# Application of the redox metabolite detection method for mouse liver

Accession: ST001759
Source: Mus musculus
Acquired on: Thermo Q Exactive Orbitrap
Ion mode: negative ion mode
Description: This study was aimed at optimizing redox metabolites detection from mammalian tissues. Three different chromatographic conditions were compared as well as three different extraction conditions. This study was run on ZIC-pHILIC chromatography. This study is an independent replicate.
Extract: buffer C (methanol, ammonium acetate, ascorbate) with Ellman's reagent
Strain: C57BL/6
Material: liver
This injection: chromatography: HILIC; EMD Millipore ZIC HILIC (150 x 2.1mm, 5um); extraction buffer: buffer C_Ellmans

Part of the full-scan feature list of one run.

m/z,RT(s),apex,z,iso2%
147.030,608,4.6e6,1,1
606.075,608,4.5e6,1,5
302.534,608,1.6e6,2,-
515.056,608,6.0e5,1,5
394.966,609,4.0e7,1,8
306.985,609,3.3e6,1,9
257.981,609,1.9e6,1,26
566.980,609,6.1e5,-,-
364.991,610,9.4e5,1,-
367.052,610,6.9e5,-,-
191.020,612,5.6e6,-,-
129.019,612,3.4e6,1,-
87.009,612,1.3e6,-,-
209.030,612,1.2e6,1,-
361.018,612,5.1e5,1,-
395.969,615,1.6e6,-,-
396.961,615,7.9e5,1,-
111.009,615,6.8e5,-,-
91.022,615,5.8e5,-,-
394.965,621,3.3e7,1,8
306.985,621,2.6e6,1,9
94.981,621,2.5e6,-,-
257.981,621,1.3e6,1,26
364.991,621,6.6e5,1,-
347.040,626,2.5e6,1,2
89.024,628,8.5e5,-,-
193.035,630,2.2e6,1,-
143.108,630,8.3e5,-,-
91.022,630,5.9e5,-,-
394.965,631,8.2e6,1,8
306.986,631,6.0e5,-,-
135.030,632,5.8e5,-,-
364.991,634,1.1e6,1,11
140.012,634,8.3e5,-,-
134.018,634,5.4e5,-,-
133.014,639,1.6e7,-,-
394.966,639,8.9e6,-,-
96.970,639,6.8e6,-,-
259.022,639,2.5e6,1,2
115.004,639,1.8e6,1,-
